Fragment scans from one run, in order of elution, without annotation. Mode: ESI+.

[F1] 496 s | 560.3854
<mass_to_charge>111.1187 124.0870 151.1137 151.1509 197.0444 215.0459 219.1754 253.0974 255.1065 264.2657 284.3326 291.0788 292.0886 312.3615 329.2348 347.1383 348.1419 349.1441 403.2013 404.2062 405.1985 406.2051 441.2480 459.2639 460.2650 461.2687 505.2897 515.3254 516.3323 517.3395 557.5491</mass_to_charge>
<i>4.33 2.56 2.38 2.44 3.76 3.04 3.22 3.22 2.23 2.38 2.44 16.35 2.68 2.92 2.26 41.63 12.79 4.49 100.00 32.30 3.64 3.13 2.50 67.97 16.80 3.19 2.02 16.98 12.59 2.92 2.11</i>

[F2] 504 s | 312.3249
<mass_to_charge>102.0947 111.0766 144.0790 145.0798 173.1339 197.0818 215.1827 219.8654 270.3204 292.0981 310.3118 312.3244</mass_to_charge>
<i>5.96 5.54 6.05 4.53 5.88 4.70 4.79 4.95 4.70 4.95 9.91 100.00</i>

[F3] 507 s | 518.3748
<mass_to_charge>249.0679 305.1297 306.1350 361.1922 362.1959 363.1977 417.2546 418.2583 473.3189 474.3234</mass_to_charge>
<i>8.25 35.64 5.05 100.00 20.50 2.59 33.59 7.88 7.76 3.74</i>

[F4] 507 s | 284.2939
<mass_to_charge>95.0505 95.0889 96.0837 97.1044 98.0984 107.0781 109.1041 111.1093 112.1140 116.1116 123.1164 129.0685 140.1460 151.1482 154.1656 159.0885 168.1772 186.1887 196.1913 198.0476 199.0999 208.2119 210.2198 224.2328 236.2317 238.2489 239.2517 240.2464 242.1127 252.2658 264.2645 266.2793 267.2890 268.2878 282.2800 284.2913</mass_to_charge>
<i>0.60 2.57 0.54 1.36 4.64 0.55 1.26 0.71 2.49 0.82 0.54 0.66 1.19 0.68 0.69 0.67 0.60 0.68 0.57 0.70 0.73 0.65 1.70 1.04 0.66 0.77 0.87 0.55 0.54 1.15 0.61 21.34 3.72 1.03 2.73 100.00</i>

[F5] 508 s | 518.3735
<mass_to_charge>249.0659 305.0961 305.1295 306.1313 361.1923 362.1977 417.2536 418.2572 419.2707 473.3121 474.3163 475.3209 516.3937</mass_to_charge>
<i>7.24 4.57 31.30 6.80 100.00 29.10 39.11 14.48 2.96 10.22 3.54 2.76 2.02</i>

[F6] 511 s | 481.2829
<mass_to_charge>228.2713 256.2698 256.3049 275.1103 284.3317 328.3559 340.3907 349.1885 481.2836</mass_to_charge>
<i>1.34 0.60 0.98 0.52 0.71 0.95 0.56 0.51 100.00</i>

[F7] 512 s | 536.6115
<mass_to_charge>265.0627 266.0656 282.2747 284.3296 321.1241 322.1287 377.1865 378.1897 379.1932 433.2490 434.2519 435.2534 489.3126 490.3176 534.5983 536.6110</mass_to_charge>
<i>4.21 0.82 0.65 2.68 11.91 3.09 24.61 7.14 1.45 8.04 3.34 0.58 2.34 1.77 1.53 100.00</i>

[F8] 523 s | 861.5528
<mass_to_charge>149.0630 163.1112 205.1232 208.2090 219.1756 259.1674 267.1203 283.0190 284.0202 415.1734 416.1758 433.1829 471.2361 472.2387 473.2435 527.2993 528.3018 529.3018 563.2258 564.2310 575.5015 576.5132 577.5036 581.2303 582.2354 583.3662 597.4834 619.2960 620.2938 675.3495 676.3510 731.4141 857.5051 858.5167 859.1870 859.5455</mass_to_charge>
<i>6.29 9.14 3.47 3.36 9.73 8.45 4.07 71.78 7.13 100.00 20.50 3.66 68.90 16.50 5.15 65.09 16.58 10.80 13.75 6.84 9.69 5.67 3.47 7.13 3.40 4.73 5.44 12.26 3.64 14.04 4.46 9.29 3.60 6.33 3.73 3.36</i>

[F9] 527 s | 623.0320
<mass_to_charge>287.9456 289.9444 329.9557 331.9544 351.9590 352.9464 353.9564 373.9691 393.9706 395.9665 413.9769 415.9724 455.9869 457.9826 475.9930 477.9887 478.9865 540.0060 541.0070 558.0177 559.0197 620.7128 623.0308</mass_to_charge>
<i>4.24 5.55 4.03 10.22 7.00 3.51 3.64 3.51 23.03 4.68 9.22 11.35 18.94 5.82 21.41 34.43 4.57 92.39 10.82 31.66 4.26 5.17 100.00</i>

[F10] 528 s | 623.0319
<mass_to_charge>269.9385 289.9440 329.9596 331.9533 351.9605 353.9565 393.9700 395.9683 413.9754 415.9731 455.9863 457.9858 475.9943 477.9894 478.9901 540.0063 541.0109 558.0159 559.0179 620.7046 623.0319</mass_to_charge>
<i>3.93 4.85 4.01 13.27 8.18 5.94 19.85 4.91 14.23 14.92 18.06 5.44 18.89 37.37 4.66 100.00 14.19 33.17 3.70 5.10 93.33</i>

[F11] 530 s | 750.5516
<mass_to_charge>133.1046 135.0444 149.1227 174.0900 175.1598 179.1062 184.0766 187.0862 190.0796 202.1790 230.0917 233.2357 238.1820 261.2212 277.2218 283.2669 297.1827 311.1442 320.2520 340.3935 341.2141 351.2644 385.3021 393.2284 398.3869 400.2711 410.3658 449.3969 457.1939 459.3376 488.4445 496.3222 537.3128 563.5033 575.5022 750.5506</mass_to_charge>
<i>3.34 2.18 1.64 1.64 1.74 2.04 1.82 2.28 1.79 1.67 1.74 1.82 1.57 1.57 1.82 2.40 1.42 2.36 3.19 2.26 2.23 1.37 1.50 1.82 1.37 1.45 1.50 1.37 1.40 1.79 1.50 1.62 1.69 2.16 1.69 100.00</i>

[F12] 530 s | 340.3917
<mass_to_charge>97.1024 109.1030 122.1030 147.1161 149.1381 282.2803 296.3312 338.1988 338.3382 340.3929</mass_to_charge>
<i>1.14 0.53 0.54 0.52 0.75 0.56 0.60 0.53 5.79 100.00</i>

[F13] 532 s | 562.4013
<mass_to_charge>251.0471 307.1095 308.1129 363.1718 364.1743 365.1771 419.2339 420.2379 475.2984 476.2978</mass_to_charge>
<i>14.12 43.60 8.32 100.00 22.50 2.48 34.47 8.34 9.78 2.81</i>

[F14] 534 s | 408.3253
<mass_to_charge>124.1267 132.0818 141.0786 144.0797 145.1102 157.1080 158.1030 172.1092 177.1667 188.1056 198.1222 209.1222 210.1372 226.1630 240.1751 250.1604 262.1773 269.1703 293.0745 323.2054 326.2932 339.3860 350.2816 351.2910 352.3929 353.3938 361.2920 364.3036 366.2791 366.3196 367.3238 381.3024 390.3142 392.3899 394.4376 408.3251</mass_to_charge>
<i>2.08 2.87 2.41 2.31 1.98 1.93 3.40 1.90 3.10 9.97 1.95 2.33 2.18 3.60 5.94 2.56 2.13 2.33 1.90 2.26 5.20 2.06 2.59 4.01 41.60 5.00 1.98 2.13 2.51 2.64 3.30 1.95 4.97 2.06 5.08 100.00</i>

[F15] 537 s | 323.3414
<mass_to_charge>96.0799 115.0534 160.0871 163.0394 171.1184 199.0994 210.1283 215.0916 265.1013 266.2771 282.3109 321.2107 321.3245 323.3407</mass_to_charge>
<i>5.15 5.44 5.07 4.92 4.25 6.86 4.10 4.32 4.40 4.10 5.15 3.95 15.44 100.00</i>

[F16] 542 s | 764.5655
<mass_to_charge>95.0851 154.1415 184.0742 185.0750 189.1176 216.1981 281.2127 291.1934 313.2760 319.1398 354.3782 377.3179 378.3253 482.3170 496.3216 497.3105 499.2347 529.4263 541.3167 575.5024 576.5087 577.5165 578.5406 579.3624 584.4992 585.5353 707.6525 746.5540 762.7285 764.5648</mass_to_charge>
<i>0.71 0.59 3.18 1.19 0.51 0.60 0.74 0.83 0.55 0.62 0.51 0.97 0.68 0.59 0.97 0.55 0.53 0.52 0.53 1.62 3.35 1.46 0.58 0.76 0.81 0.57 0.54 0.76 0.51 100.00</i>

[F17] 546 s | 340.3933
<mass_to_charge>95.0850 96.0794 97.0659 97.1015 100.0769 107.0866 109.0915 110.0980 111.0685 114.0981 142.1282 149.1366 151.1566 163.1461 235.1750 236.2311 257.2690 264.2651 270.2823 278.2724 297.3455 320.3306 322.3215 338.3428 340.3935</mass_to_charge>
<i>1.85 1.24 2.27 1.77 3.48 1.23 1.16 1.97 1.26 1.69 1.18 1.06 0.98 1.95 1.05 1.31 1.18 1.16 1.50 1.23 2.03 6.61 1.42 46.90 100.00</i>

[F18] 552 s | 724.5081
<mass_to_charge>107.0514 206.1874 207.1987 234.2198 355.4110 439.2024 440.2094 493.2489 495.2645 496.2699 511.2569 512.2612 513.2732 529.2709 549.3133 550.3122 551.3244 552.3303 567.3212 568.3192 569.3325 585.3301 602.5231 605.3748 606.3775 607.3793 623.3842 624.3873 624.5058 625.3937 641.4157 661.4385 662.4468 679.4532 680.4482 685.4445</mass_to_charge>
<i>8.72 28.30 14.71 14.59 8.96 18.97 7.54 23.12 40.04 9.52 71.92 26.27 8.72 12.85 43.07 13.48 40.16 8.03 100.00 44.14 7.42 9.70 8.10 35.79 15.82 18.48 83.74 45.85 7.91 7.85 8.53 47.71 25.71 55.62 29.79 7.54</i>

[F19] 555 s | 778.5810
<mass_to_charge>102.1320 184.0454 184.0741 184.1179 219.1663 348.2912 496.3245 524.3324 598.5087 778.5840</mass_to_charge>
<i>0.66 0.94 13.21 0.70 0.99 0.88 1.18 0.72 0.78 100.00</i>

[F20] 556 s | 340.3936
<mass_to_charge>95.0876 109.1039 154.1563 164.0421 194.1883 213.1624 253.0876 254.2912 256.2736 281.3069 320.3297 321.3156 338.1299 338.2830 338.3414 340.3918</mass_to_charge>
<i>2.75 4.11 2.17 2.05 1.91 1.79 2.02 1.82 2.98 1.94 1.53 2.29 1.97 2.02 38.45 100.00</i>

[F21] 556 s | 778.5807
<mass_to_charge>184.0727 219.1803 277.1638 348.2868 496.3195 497.3280 598.5188 778.5802</mass_to_charge>
<i>7.02 0.86 0.69 0.93 1.30 0.52 0.55 100.00</i>

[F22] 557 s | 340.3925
<mass_to_charge>95.0881 98.0955 107.0873 111.1042 174.1051 177.0726 225.0534 256.2597 295.0544 321.1463 321.3435 322.3464 323.3525 338.2961 338.3429 338.3843 340.3919</mass_to_charge>
<i>1.50 1.41 1.43 2.01 1.18 1.50 1.54 1.25 1.18 1.41 1.18 4.80 2.24 1.36 28.53 2.15 100.00</i>

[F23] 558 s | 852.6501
<mass_to_charge>161.0995 163.1120 164.1176 179.1068 219.1750 220.1769 239.1402 293.1960 307.2066 321.1799 323.1962 324.2040 343.1731 355.0659 363.2657 399.2337 417.2333 471.2859 472.2928 473.3027 474.3069 509.2664 510.2753 511.2758 528.3452 529.3624 530.3710 531.3776 565.3315 566.3403 569.4405 570.4447 575.4908 622.4081 761.5767 778.5685</mass_to_charge>
<i>8.21 25.85 5.51 8.53 58.50 12.23 6.01 6.19 7.86 6.54 45.12 11.38 13.79 5.83 9.42 12.16 9.45 8.64 8.50 59.13 20.94 27.34 12.23 8.36 7.11 100.00 48.56 7.50 10.66 17.81 18.59 8.78 8.42 9.10 7.46 6.76</i>

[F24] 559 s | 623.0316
<mass_to_charge>269.9355 274.9302 287.9469 289.9420 290.9265 291.9397 329.9558 331.9524 333.9496 351.9597 353.9565 373.9612 393.9682 413.9758 415.9714 455.9848 457.9807 475.9937 477.9894 478.9818 540.0042 541.0084 558.0128 620.7019 621.5058 623.0313</mass_to_charge>
<i>3.80 3.93 4.33 4.63 4.86 3.83 6.93 10.80 5.70 8.78 4.01 3.66 22.76 15.19 16.57 21.58 7.27 23.31 40.76 3.78 95.31 13.25 31.70 10.25 4.06 100.00</i>

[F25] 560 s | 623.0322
<mass_to_charge>287.9487 289.9439 291.9390 309.9487 311.9465 329.9564 331.9527 333.9532 351.9594 352.9431 353.9548 373.9651 393.9682 395.9686 411.9762 413.9743 415.9722 455.9864 457.9823 475.9929 477.9900 478.9996 540.0062 541.0062 558.0160 559.0182 620.7048 623.0325</mass_to_charge>
<i>3.97 7.57 5.66 3.55 3.63 4.45 12.37 4.17 10.18 3.89 5.82 5.46 23.97 3.93 3.96 15.11 15.53 17.73 5.26 25.21 43.17 3.59 100.00 14.75 31.56 3.83 10.91 95.97</i>

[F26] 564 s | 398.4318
<mass_to_charge>102.0896 107.0895 117.0719 119.0844 144.1387 145.1049 153.1486 158.1079 170.1882 175.1512 177.1287 198.2173 204.1860 240.2754 244.2669 254.2483 254.2819 268.2978 272.2933 279.2236 282.3237 310.3491 311.3425 312.3664 326.3309 328.3567 336.3532 338.3886 339.3830 340.3572 342.3274 354.4156 379.3356 379.3807 380.3846 396.4224</mass_to_charge>
<i>5.67 5.59 5.75 8.06 19.24 6.30 7.74 6.38 7.66 11.01 5.59 6.07 6.70 6.30 9.18 7.74 5.67 10.46 18.59 9.10 12.13 93.70 26.81 7.50 8.30 38.62 5.98 6.07 7.03 5.83 8.22 6.46 6.87 6.78 9.66 100.00</i>

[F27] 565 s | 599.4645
<mass_to_charge>107.0959 111.0840 119.0848 124.0715 137.1123 147.1152 199.1248 201.0631 205.1904 255.1191 261.1503 265.1600 265.2575 271.0696 283.2852 297.3087 300.2892 301.2141 301.2893 309.2583 311.2883 317.2047 318.2105 321.3029 335.1082 354.1911 357.3959 471.2901 501.3965 550.6036 562.6453 585.3116 596.5014 597.4200 597.5097 599.4635</mass_to_charge>
<i>3.38 3.34 2.39 2.84 2.39 2.70 2.61 2.48 2.84 2.61 3.52 2.70 3.60 2.39 2.61 2.61 2.75 2.70 2.70 2.52 2.43 28.83 15.50 4.42 2.48 2.48 2.93 2.93 2.52 2.93 2.70 3.06 4.87 7.35 10.32 100.00</i>

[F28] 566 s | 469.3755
<mass_to_charge>104.9726 130.0832 135.1245 144.0931 151.1129 159.1186 175.1466 181.0828 185.0126 185.8926 188.0605 189.1052 191.1810 193.1654 212.2358 249.0638 255.2162 282.3117 287.1747 288.1793 293.2947 295.2381 297.2557 324.3538 336.3508 343.1693 352.3249 355.3708 356.3356 356.3741 357.3811 373.3826 421.3875 466.5334 467.3812 467.5298</mass_to_charge>
<i>63.74 10.59 13.20 10.78 11.33 10.41 14.13 10.97 14.69 15.05 10.78 15.61 12.45 10.59 12.27 12.45 14.13 19.89 100.00 34.02 10.78 12.27 13.20 10.97 12.82 10.78 15.24 11.15 10.97 11.53 11.89 12.64 16.17 23.42 11.15 18.02</i>

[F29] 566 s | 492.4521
<mass_to_charge>97.0641 119.0890 123.1156 130.0985 151.0747 161.1307 177.0901 193.1561 205.1881 207.2101 224.8911 231.1714 233.1511 237.2241 239.1181 254.8884 270.3127 282.3223 289.1925 302.2714 318.7879 335.2629 336.8146 361.8046 380.4083 392.2509 437.2127 447.3636 449.1567 489.3147 489.3807</mass_to_charge>
<i>27.15 26.66 33.81 28.56 25.24 25.24 37.13 29.05 26.20 25.71 25.71 28.56 30.47 28.56 36.18 31.42 43.80 26.66 26.66 34.28 35.72 26.20 45.70 30.96 27.15 25.71 33.81 100.00 27.15 28.10 29.05</i>

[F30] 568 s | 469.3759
<mass_to_charge>104.9698 125.1118 130.0920 133.1057 137.1393 157.1028 169.1451 175.1477 216.0935 229.2086 254.2396 254.2833 282.3008 285.2474 286.3307 287.1737 288.1758 310.3406 328.3115 336.3634 339.3802 354.3759 356.3834 366.4055 367.3737 466.3854 466.5152 467.2797 467.3859 467.5379</mass_to_charge>
<i>9.45 9.68 9.68 7.52 8.31 9.00 7.29 11.05 7.63 9.23 7.75 6.38 8.20 6.04 6.60 100.00 6.04 7.63 6.15 9.34 6.60 9.00 6.04 6.38 6.49 8.20 9.56 6.38 8.20 11.27</i>

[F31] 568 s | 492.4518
<mass_to_charge>119.0547 119.0909 143.0902 145.8725 147.0828 149.0604 149.1346 151.1056 151.1441 175.0239 179.1760 185.1323 189.1577 201.1640 205.0419 217.1969 240.2710 241.1466 242.2846 261.1609 272.8039 284.3376 310.8317 311.1948 335.2704 338.3203 352.3867 369.3585 381.8035 408.7833 435.2605 447.3700 449.3844 457.3813 466.3709 489.4097</mass_to_charge>
<i>47.68 47.68 52.29 44.60 40.77 59.23 41.53 47.68 49.22 62.30 52.29 69.24 50.00 51.56 49.22 48.46 53.86 43.07 70.02 46.92 46.14 43.85 42.31 40.77 44.60 43.85 56.93 49.22 53.08 49.22 46.92 75.39 66.16 60.79 50.00 100.00</i>

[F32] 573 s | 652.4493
<mass_to_charge>383.1406 384.1402 439.2054 440.2078 495.2680 496.2718 497.2740 551.3313 552.3343 553.3400 607.3970 608.4002 649.7508</mass_to_charge>
<i>8.79 2.56 40.72 13.00 100.00 32.18 6.22 50.59 21.17 4.58 24.26 10.78 4.08</i>

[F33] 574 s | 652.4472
<mass_to_charge>383.1440 384.1425 439.2029 440.2081 441.2102 495.2661 496.2681 497.2730 551.3298 552.3309 553.3299 607.3953 608.3911 648.7389 649.7368 650.7405</mass_to_charge>
<i>8.84 3.39 37.35 10.10 2.93 100.00 34.28 4.86 40.45 19.65 2.44 19.70 8.43 3.14 5.55 3.49</i>

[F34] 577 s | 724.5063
<mass_to_charge>136.1199 149.0927 150.1031 201.1258 300.2899 364.1734 399.1310 419.2480 455.1515 455.2055 456.1997 511.1379 511.2589 512.2634 513.2599 551.3102 551.3480 567.3224 568.3256 569.3267 569.4395 570.3178 601.5303 623.3845 623.4901 624.3870 625.3876 679.3591 679.4515 680.3796 680.4493 680.5807 681.3824 681.4410 685.4295</mass_to_charge>
<i>3.00 3.24 5.33 2.20 4.47 2.30 4.42 2.20 2.17 14.28 3.56 2.17 95.17 28.22 6.43 2.04 2.17 100.00 36.25 10.58 4.04 2.97 3.21 84.47 2.92 29.32 7.45 6.51 50.39 2.30 23.12 2.36 2.06 6.27 3.99</i>

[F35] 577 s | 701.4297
<mass_to_charge>97.1043 120.0912 123.1142 136.1238 175.1424 210.1320 223.1730 252.2647 263.2319 270.3224 302.9570 313.2711 403.4315 569.3273 578.4935 625.3879 697.4652 699.5421 699.6528 699.8226 701.4274</mass_to_charge>
<i>1.73 2.11 2.02 2.40 1.61 2.11 1.55 1.79 2.75 1.55 1.90 1.58 1.73 2.05 2.08 3.57 2.05 1.81 1.81 1.81 100.00</i>

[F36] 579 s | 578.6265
<mass_to_charge>105.0679 149.1402 163.1507 165.1712 179.1000 193.0767 205.2104 239.2380 241.1922 245.2163 247.1329 247.1874 250.2518 262.2528 263.2558 276.2744 282.2754 300.3242 313.3463 326.3422 326.3791 520.5720 559.2262 576.5109 576.6414 578.6185</mass_to_charge>
<i>4.50 10.17 5.40 3.87 4.29 3.80 3.74 6.36 4.70 3.87 4.08 3.67 15.98 7.75 4.63 6.85 4.57 7.26 4.15 10.17 4.50 3.67 3.87 3.87 14.53 100.00</i>

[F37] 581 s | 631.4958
<mass_to_charge>362.1855 418.2488 419.2529 474.3111 475.3146 476.3173 530.3733 531.3768 532.3791 586.4354 587.4391 588.4434</mass_to_charge>
<i>4.14 22.24 5.79 100.00 28.44 4.91 63.92 22.63 3.41 33.62 14.49 2.69</i>

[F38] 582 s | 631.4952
<mass_to_charge>324.2036 342.2183 362.1888 418.2489 419.2498 474.3110 475.3159 476.3141 530.3741 531.3766 532.3882 586.4333 587.4427 588.4352 629.5695 629.6139</mass_to_charge>
<i>3.42 2.11 3.53 22.99 7.73 100.00 23.35 2.60 69.87 28.27 4.10 24.77 14.16 2.01 3.32 2.05</i>

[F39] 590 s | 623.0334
<mass_to_charge>206.9683 245.9388 248.9825 267.9426 285.9552 287.9488 289.9438 290.0045 290.9221 291.9384 292.9250 300.3250 329.9576 331.9521 332.9355 333.9480 334.9363 349.9613 351.9601 353.9568 393.9726 394.9781 413.9804 415.9725 416.9673 455.9876 457.9819 475.9931 477.9874 540.0071 541.0089 558.0167 559.0239 602.0197 620.7075 623.0326</mass_to_charge>
<i>3.86 4.92 4.54 3.95 4.22 4.29 11.51 5.01 4.46 7.20 5.24 9.27 5.85 17.48 4.39 6.97 5.04 6.31 8.87 9.61 20.54 5.20 17.00 12.98 6.31 25.09 7.14 28.14 44.63 100.00 11.76 47.31 4.10 5.85 17.65 96.07</i>

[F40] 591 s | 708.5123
<mass_to_charge>123.1213 125.0904 137.0572 138.1284 149.1356 253.1961 261.1480 327.0852 335.3553 363.1664 377.3196 378.3326 379.3365 383.1415 419.1855 419.2377 420.2440 433.3001 439.2031 440.2018 475.2708 475.2943 476.2980 495.2631 496.2700 551.3292 552.3334 553.3362 586.4392 607.3928 608.3864 609.3928 663.4470 664.4572 666.0201 706.6513</mass_to_charge>
<i>3.78 4.51 3.62 4.35 4.77 4.30 5.61 5.82 4.51 8.18 14.42 4.72 4.35 8.70 3.83 6.03 4.25 4.77 58.54 14.78 3.67 4.61 4.46 77.05 23.23 100.00 28.88 7.18 3.83 61.91 11.54 6.40 7.18 11.59 3.62 3.88</i>

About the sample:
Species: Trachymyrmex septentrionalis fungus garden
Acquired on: maXis
Method: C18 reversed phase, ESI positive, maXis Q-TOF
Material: fungus garden
Extract: dichloromethane:methanol 2:1
Study: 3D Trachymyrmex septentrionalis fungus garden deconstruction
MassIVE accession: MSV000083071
